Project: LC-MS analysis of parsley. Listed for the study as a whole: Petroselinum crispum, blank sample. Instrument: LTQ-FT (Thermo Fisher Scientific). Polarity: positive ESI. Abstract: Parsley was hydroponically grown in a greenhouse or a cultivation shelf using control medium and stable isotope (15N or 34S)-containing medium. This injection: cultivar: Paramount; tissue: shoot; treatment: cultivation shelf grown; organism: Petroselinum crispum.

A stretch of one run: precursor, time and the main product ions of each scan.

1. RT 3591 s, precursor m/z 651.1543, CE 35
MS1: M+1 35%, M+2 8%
# Product m/z	Relative intensity
271.105	100
272.082	15
403.379	2
433.050	4
475.189	3
501.253	1
519.182	64
520.172	15
565.094	6
566.195	2
633.346	2

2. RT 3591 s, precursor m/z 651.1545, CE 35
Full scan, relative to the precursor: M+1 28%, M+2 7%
# Product m/z	Relative intensity
271.101	100
313.175	1
403.268	3
433.103	5
475.161	4
501.115	1
519.125	56
565.198	6
632.438	2
633.347	1

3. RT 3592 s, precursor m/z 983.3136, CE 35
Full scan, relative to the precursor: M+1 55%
# Product m/z	Relative intensity
283.124	2
349.176	2
367.267	7
402.846	6
421.353	2
433.129	6
465.368	2
519.072	100
519.878	2
543.172	2
651.282	4
667.493	2
717.369	3
735.252	20
779.138	2
796.738	3
897.305	2
911.506	3
938.823	3
946.075	3
964.312	7
965.342	9

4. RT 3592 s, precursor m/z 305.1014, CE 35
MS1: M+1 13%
# Product m/z	Relative intensity
202.974	100
287.295	2

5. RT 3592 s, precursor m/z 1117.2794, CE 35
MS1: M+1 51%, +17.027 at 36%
# Product m/z	Relative intensity
457.271	28
536.177	17
581.402	8
589.460	41
612.198	19
617.249	45
638.472	37
699.807	18
789.121	26
809.573	10
879.759	21
936.689	15
941.402	30
954.656	100
982.051	26
1036.781	23
1072.796	61
1098.364	86

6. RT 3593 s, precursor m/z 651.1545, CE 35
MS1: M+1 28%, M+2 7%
# Product m/z	Relative intensity
271.093	100
272.119	14
403.204	2
433.159	4
475.265	3
519.153	62
520.229	15
565.152	6
566.299	1
633.300	2

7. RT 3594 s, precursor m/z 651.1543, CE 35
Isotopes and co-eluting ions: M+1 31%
# Product m/z	Relative intensity
271.094	100
313.028	1
403.354	2
433.041	5
475.231	3
501.166	2
519.143	60
565.199	5
632.244	2
633.197	2

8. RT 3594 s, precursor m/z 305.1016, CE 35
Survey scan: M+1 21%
# Product m/z	Relative intensity
203.015	100
287.215	1

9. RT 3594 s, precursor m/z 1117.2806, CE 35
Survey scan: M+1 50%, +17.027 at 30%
# Product m/z	Relative intensity
402.985	10
469.422	31
718.423	18
739.078	5
758.575	12
788.220	6
803.395	15
806.577	26
807.303	12
828.755	10
830.669	8
873.260	8
894.100	25
895.978	81
908.233	9
918.608	43
920.479	14
936.409	10
954.600	45
965.364	49
1098.589	100
1107.709	16

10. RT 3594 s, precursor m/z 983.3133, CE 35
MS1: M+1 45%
# Product m/z	Relative intensity
367.217	8
433.053	4
519.222	100
549.995	6
561.359	8
571.502	7
589.325	9
693.698	3
717.125	15
735.270	25
759.770	9
762.652	5
789.593	5
832.473	7
835.716	4
894.993	5
897.314	11
930.439	6
950.472	4
963.912	8
964.629	9
965.475	6

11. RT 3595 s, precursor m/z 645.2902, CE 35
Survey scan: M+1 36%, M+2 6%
# Product m/z	Relative intensity
367.213	1
399.122	1
448.209	3
460.417	1
476.282	1
480.338	1
490.269	5
492.364	2
522.240	10
523.259	3
595.289	4
612.317	2
613.311	100
627.272	1

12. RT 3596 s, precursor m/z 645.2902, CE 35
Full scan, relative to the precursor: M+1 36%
# Product m/z	Relative intensity
299.189	2
399.101	1
448.288	3
460.341	1
490.360	5
492.320	2
522.227	7
523.299	2
595.376	4
613.294	100

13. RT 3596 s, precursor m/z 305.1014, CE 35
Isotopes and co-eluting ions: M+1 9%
# Product m/z	Relative intensity
203.030	100
287.271	1

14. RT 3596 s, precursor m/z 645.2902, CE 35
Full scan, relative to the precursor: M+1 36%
# Product m/z	Relative intensity
299.188	2
367.111	1
399.150	2
448.260	3
449.317	1
477.236	1
478.392	1
490.286	4
491.230	2
492.298	2
522.243	6
523.300	3
595.308	3
613.350	100
614.329	38

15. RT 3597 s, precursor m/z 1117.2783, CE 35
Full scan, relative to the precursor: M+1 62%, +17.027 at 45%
# Product m/z	Relative intensity
421.507	11
599.785	12
617.219	27
640.116	8
661.095	15
694.347	16
774.493	19
789.334	15
814.280	21
820.466	6
900.746	9
925.135	5
954.415	7
959.197	16
969.582	35
1041.714	9
1063.007	19
1065.986	7
1067.025	9
1086.770	44
1099.059	100
1100.554	15

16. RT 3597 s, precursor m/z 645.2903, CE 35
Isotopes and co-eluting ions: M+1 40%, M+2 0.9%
# Product m/z	Relative intensity
299.244	2
367.114	1
399.138	1
448.213	3
460.225	2
477.290	1
490.244	4
492.300	2
522.201	8
523.327	1
595.378	4
613.277	100

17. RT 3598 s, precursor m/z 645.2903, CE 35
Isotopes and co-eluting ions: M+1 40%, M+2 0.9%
# Product m/z	Relative intensity
299.227	2
367.107	1
399.227	1
448.234	3
460.329	1
477.318	1
480.156	1
490.258	4
491.314	1
492.293	1
522.271	8
523.250	2
595.358	3
596.310	1
613.317	100
614.339	34

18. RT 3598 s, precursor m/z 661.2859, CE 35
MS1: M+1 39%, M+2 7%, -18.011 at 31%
# Product m/z	Relative intensity
299.247	4
303.254	3
305.225	2
325.206	8
357.048	8
359.298	3
464.281	8
476.448	2
496.203	14
508.310	20
522.364	5
524.270	4
526.141	3
537.689	5
538.303	22
585.368	7
601.566	3
611.322	15
628.761	18
629.368	100
643.269	53
644.214	3

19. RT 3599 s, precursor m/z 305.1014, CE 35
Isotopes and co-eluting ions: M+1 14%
# Product m/z	Relative intensity
203.008	100
287.164	1

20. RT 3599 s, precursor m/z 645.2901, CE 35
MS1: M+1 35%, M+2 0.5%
# Product m/z	Relative intensity
299.239	1
399.132	1
448.166	2
460.292	1
477.222	1
490.218	5
492.165	2
522.243	8
595.350	3
613.259	100

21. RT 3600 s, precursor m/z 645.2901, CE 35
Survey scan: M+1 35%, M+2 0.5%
# Product m/z	Relative intensity
299.238	2
367.043	1
399.114	1
448.136	2
460.308	1
490.257	4
491.325	2
492.333	1
522.212	7
523.371	3
595.372	2
596.408	1
613.318	100
614.350	35

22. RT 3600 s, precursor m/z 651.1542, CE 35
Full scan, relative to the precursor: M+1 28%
# Product m/z	Relative intensity
271.070	100
403.147	3
433.176	6
475.245	4
501.144	1
519.153	63
565.094	5
633.220	2

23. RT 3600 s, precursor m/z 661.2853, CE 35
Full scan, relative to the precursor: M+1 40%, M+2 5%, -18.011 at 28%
# Product m/z	Relative intensity
299.103	6
303.263	3
325.222	8
357.119	6
373.139	3
464.149	12
476.351	6
494.315	3
496.251	17
508.262	19
510.323	2
522.241	7
524.293	7
538.145	14
585.239	8
611.283	11
628.711	12
629.393	100
642.721	11
643.346	27
644.186	4
651.826	3

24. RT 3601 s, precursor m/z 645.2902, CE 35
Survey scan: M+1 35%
# Product m/z	Relative intensity
299.243	2
399.177	2
448.234	3
460.388	1
477.196	1
490.229	5
492.369	1
522.222	7
595.404	4
613.283	100

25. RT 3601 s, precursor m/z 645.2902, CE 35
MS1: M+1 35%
# Product m/z	Relative intensity
299.190	2
399.062	2
448.247	2
449.230	1
477.262	1
490.290	3
491.236	1
492.261	2
522.226	7
523.281	3
595.352	2
596.422	1
613.299	100
614.357	33

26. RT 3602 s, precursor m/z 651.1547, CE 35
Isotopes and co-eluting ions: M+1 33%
# Product m/z	Relative intensity
271.081	100
313.212	2
403.155	2
433.196	5
475.253	3
501.294	1
519.137	62
565.146	6
607.296	1
632.178	1
633.177	2

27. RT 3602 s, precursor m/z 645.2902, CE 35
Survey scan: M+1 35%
# Product m/z	Relative intensity
300.173	1
449.315	2
461.233	1
477.268	1
478.212	1
490.186	1
491.327	4
493.360	1
522.189	1
523.253	5
524.241	1
596.318	2
613.692	10
614.332	100
615.367	24

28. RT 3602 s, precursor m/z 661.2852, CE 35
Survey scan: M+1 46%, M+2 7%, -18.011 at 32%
# Product m/z	Relative intensity
303.336	2
325.247	7
329.398	2
357.116	6
464.301	8
476.396	3
492.469	3
496.255	12
497.488	5
508.283	16
515.192	2
524.411	7
526.292	3
538.167	11
564.842	2
585.350	12
611.321	26
615.278	5
628.824	20
629.457	100
642.457	3
643.458	41

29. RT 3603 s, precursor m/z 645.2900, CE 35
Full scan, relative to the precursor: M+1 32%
# Product m/z	Relative intensity
299.265	2
367.190	1
399.176	2
448.222	3
460.354	1
490.265	4
492.300	2
522.228	8
595.410	3
613.264	100

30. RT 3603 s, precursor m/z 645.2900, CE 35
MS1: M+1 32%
# Product m/z	Relative intensity
299.171	2
367.161	1
399.062	2
448.440	2
460.269	1
480.379	1
490.298	4
491.214	1
492.226	2
522.239	8
523.275	3
595.319	2
596.314	1
613.297	100
614.298	33

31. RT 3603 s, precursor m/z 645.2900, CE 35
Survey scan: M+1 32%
# Product m/z	Relative intensity
300.251	1
449.333	1
450.357	1
461.141	1
481.327	1
490.409	1
491.270	4
493.378	1
522.452	2
523.322	6
524.293	1
596.401	3
614.278	100
615.368	22

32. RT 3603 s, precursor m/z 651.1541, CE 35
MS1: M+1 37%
# Product m/z	Relative intensity
271.079	100
403.217	2
433.081	6
475.308	2
501.226	2
519.249	57
565.082	6
632.330	1
633.322	2

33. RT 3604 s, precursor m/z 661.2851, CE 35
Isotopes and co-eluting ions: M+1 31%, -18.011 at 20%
# Product m/z	Relative intensity
303.114	10
325.323	4
464.396	7
465.672	4
488.213	4
492.532	4
496.367	5
498.373	4
499.751	4
508.319	4
513.195	4
522.194	11
524.378	6
585.345	4
598.040	9
615.621	4
617.471	8
618.230	4
629.258	100
637.979	7
642.551	22
643.481	68

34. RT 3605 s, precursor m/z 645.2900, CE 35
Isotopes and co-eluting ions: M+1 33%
# Product m/z	Relative intensity
299.245	1
367.176	1
399.157	1
448.271	3
460.251	2
476.380	1
490.328	5
492.337	2
522.249	7
595.294	4
613.298	100

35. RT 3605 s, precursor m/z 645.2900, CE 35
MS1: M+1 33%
# Product m/z	Relative intensity
299.180	1
367.141	1
399.203	2
448.229	2
490.240	4
491.253	1
492.319	2
522.253	8
523.255	3
595.299	3
596.378	1
613.302	100
614.303	34

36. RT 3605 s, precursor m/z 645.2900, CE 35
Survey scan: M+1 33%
# Product m/z	Relative intensity
300.120	1
400.244	1
449.295	2
478.144	1
490.252	1
491.259	4
492.343	1
493.288	1
522.302	1
523.287	7
524.346	1
596.270	3
597.481	1
613.700	12
614.315	100
615.369	25

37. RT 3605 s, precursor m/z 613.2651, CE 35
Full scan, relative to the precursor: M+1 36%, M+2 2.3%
# Product m/z	Relative intensity
285.224	3
311.163	7
312.194	2
325.293	3
337.271	4
430.340	7
442.373	2
448.236	100
449.286	31
450.373	9
460.340	58
476.410	42
477.220	40
478.334	10
490.262	39
492.258	2
549.432	1
567.431	9
571.454	2
577.474	2
585.238	3
595.282	63

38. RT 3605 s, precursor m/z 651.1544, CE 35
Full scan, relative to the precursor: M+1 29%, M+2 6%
# Product m/z	Relative intensity
271.092	100
403.185	3
433.108	6
475.090	3
501.220	2
519.144	65
565.185	7
607.117	1
618.314	1
632.236	1
633.024	2

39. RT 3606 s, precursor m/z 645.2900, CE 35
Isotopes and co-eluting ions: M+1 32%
# Product m/z	Relative intensity
299.238	2
367.263	1
399.133	2
448.361	2
477.358	1
490.274	3
491.312	2
492.261	1
522.275	7
523.235	2
595.268	2
596.437	2
613.303	100
614.308	34

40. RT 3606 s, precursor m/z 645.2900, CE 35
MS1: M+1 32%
# Product m/z	Relative intensity
299.233	1
449.329	2
450.383	1
490.338	1
491.261	4
492.280	2
493.390	2
522.284	2
523.259	6
524.305	2
596.367	3
613.696	12
614.308	100
615.322	24

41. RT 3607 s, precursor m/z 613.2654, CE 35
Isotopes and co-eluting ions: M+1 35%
# Product m/z	Relative intensity
284.181	1
285.118	3
311.157	5
312.226	2
325.197	2
337.348	4
430.325	6
442.237	2
448.208	100
449.269	32
450.351	11
460.277	54
476.380	37
477.227	38
478.231	7
490.216	38
567.294	10
569.507	1
571.263	3
577.487	2
585.429	3
595.377	69

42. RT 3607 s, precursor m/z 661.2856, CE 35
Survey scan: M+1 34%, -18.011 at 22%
# Product m/z	Relative intensity
287.070	3
315.297	4
325.175	17
356.717	4
464.131	3
494.297	4
496.090	9
506.306	13
508.344	21
522.334	11
526.198	5
537.566	7
538.181	54
540.002	4
585.417	4
600.059	10
611.357	17
612.159	4
615.142	4
617.161	7
629.156	100
643.368	61

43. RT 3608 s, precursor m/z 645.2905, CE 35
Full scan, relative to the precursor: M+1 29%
# Product m/z	Relative intensity
299.177	2
367.168	1
399.177	2
448.332	2
460.394	2
476.297	1
490.358	5
492.343	2
522.215	7
595.331	3
613.329	100

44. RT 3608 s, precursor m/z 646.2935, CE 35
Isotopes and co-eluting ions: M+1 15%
# Product m/z	Relative intensity
299.275	2
367.116	1
399.124	1
448.220	3
460.275	1
477.283	1
478.239	1
480.359	1
490.255	4
491.306	2
492.315	2
522.289	8
523.300	3
595.320	3
613.318	100
614.315	35

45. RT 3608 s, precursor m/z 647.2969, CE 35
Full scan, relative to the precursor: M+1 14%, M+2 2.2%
# Product m/z	Relative intensity
449.276	2
490.459	1
491.268	3
492.332	2
493.350	1
522.376	2
523.300	6
524.348	1
596.320	3
614.263	100
615.401	19

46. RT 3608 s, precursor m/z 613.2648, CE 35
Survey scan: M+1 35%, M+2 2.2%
# Product m/z	Relative intensity
255.168	2
285.325	3
299.250	2
311.107	4
312.147	2
325.195	2
337.182	3
430.319	9
448.231	100
449.290	32
450.401	7
460.218	55
476.303	31
477.188	43
478.284	8
490.288	39
567.351	9
569.065	2
571.346	2
577.445	1
585.392	6
595.311	61

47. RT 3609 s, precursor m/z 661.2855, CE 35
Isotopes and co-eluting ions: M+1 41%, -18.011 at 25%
# Product m/z	Relative intensity
287.212	3
299.302	4
325.196	10
357.274	3
359.315	2
464.283	6
476.289	4
494.213	5
496.191	16
506.102	10
508.283	27
520.307	3
522.217	5
524.192	6
526.104	5
538.220	80
585.262	13
611.206	19
617.330	3
629.236	100
631.166	2
643.283	41

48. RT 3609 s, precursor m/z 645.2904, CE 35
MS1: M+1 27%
# Product m/z	Relative intensity
299.224	2
399.078	2
448.183	3
449.270	1
460.267	1
490.268	4
491.247	1
492.264	2
522.226	8
523.245	3
595.364	3
613.307	100
614.301	34

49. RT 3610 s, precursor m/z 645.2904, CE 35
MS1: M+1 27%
# Product m/z	Relative intensity
449.365	2
478.267	1
491.268	3
492.262	1
522.287	2
523.272	6
524.306	2
596.274	2
614.285	100
615.395	21

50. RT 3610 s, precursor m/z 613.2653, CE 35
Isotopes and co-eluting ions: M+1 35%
# Product m/z	Relative intensity
285.230	4
311.149	6
312.129	2
313.175	2
325.171	2
337.254	4
430.333	10
436.299	2
442.438	2
448.255	100
449.296	36
450.406	7
460.306	66
476.433	44
477.228	41
478.324	8
490.340	40
567.296	11
571.486	2
577.374	3
585.311	5
595.333	67

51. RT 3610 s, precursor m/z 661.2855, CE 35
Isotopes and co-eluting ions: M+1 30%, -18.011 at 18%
# Product m/z	Relative intensity
299.140	2
303.208	4
325.194	8
357.107	9
359.235	2
464.246	6
476.320	2
478.267	3
496.206	8
506.197	8
508.342	20
521.192	2
522.336	5
524.332	4
526.224	3
538.169	76
540.307	2
585.408	11
611.325	16
629.298	100
633.260	3
643.314	36

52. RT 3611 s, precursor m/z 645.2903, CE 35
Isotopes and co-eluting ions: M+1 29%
# Product m/z	Relative intensity
299.233	2
367.202	1
399.117	2
448.247	2
460.272	2
490.342	5
492.343	2
522.263	7
595.321	3
613.280	100

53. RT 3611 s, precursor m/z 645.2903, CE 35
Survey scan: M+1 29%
# Product m/z	Relative intensity
299.159	2
399.108	2
448.204	2
477.220	1
490.220	4
491.271	1
492.406	1
522.232	7
523.243	2
595.319	3
596.407	1
613.320	100
614.289	35

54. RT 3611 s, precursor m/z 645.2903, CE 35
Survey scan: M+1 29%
# Product m/z	Relative intensity
299.187	1
400.217	1
449.305	2
478.283	1
490.342	1
491.256	3
492.320	1
493.363	1
522.354	2
523.268	7
524.294	1
596.295	2
614.269	100
615.301	23

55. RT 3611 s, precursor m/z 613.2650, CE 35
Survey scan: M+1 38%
# Product m/z	Relative intensity
284.167	2
285.139	3
311.120	5
312.063	2
325.244	2
337.259	3
430.246	8
442.304	2
448.244	100
449.275	30
450.332	8
460.323	55
476.396	34
477.225	37
478.328	9
490.255	35
567.359	9
569.493	2
571.434	2
577.439	2
585.488	5
595.302	58

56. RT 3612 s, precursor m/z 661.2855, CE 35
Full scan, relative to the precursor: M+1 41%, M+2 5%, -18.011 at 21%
# Product m/z	Relative intensity
299.214	3
303.328	2
325.237	5
357.058	4
464.160	4
476.391	2
478.323	2
496.172	7
497.124	3
506.213	8
508.354	18
522.398	4
524.222	2
526.224	2
538.201	61
540.209	2
585.275	10
611.356	13
629.234	100
633.495	3
642.189	2
643.385	34

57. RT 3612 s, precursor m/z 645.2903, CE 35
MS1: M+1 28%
# Product m/z	Relative intensity
299.167	2
367.230	1
399.122	1
448.238	3
460.281	1
477.157	1
480.226	1
490.291	4
492.322	2
522.224	8
595.346	4
613.309	100

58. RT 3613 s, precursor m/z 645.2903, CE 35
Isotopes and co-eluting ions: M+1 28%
# Product m/z	Relative intensity
299.266	2
367.087	1
399.187	2
448.222	2
449.320	1
480.308	1
490.210	4
491.214	1
492.277	1
522.204	8
523.314	3
595.300	2
613.272	100
614.414	34

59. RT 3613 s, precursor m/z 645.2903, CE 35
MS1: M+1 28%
# Product m/z	Relative intensity
299.125	1
300.183	1
449.187	2
461.346	1
491.237	4
493.278	2
522.172	2
523.283	6
524.287	2
596.247	3
614.247	100
615.361	21

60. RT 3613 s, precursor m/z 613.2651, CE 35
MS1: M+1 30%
# Product m/z	Relative intensity
285.193	2
311.128	5
312.271	2
337.217	3
430.214	10
436.395	2
442.338	3
448.245	100
449.244	30
450.254	8
460.274	59
476.251	34
477.193	50
478.336	9
490.244	38
492.354	2
567.326	8
569.347	2
571.415	3
577.372	2
585.358	4
595.378	62
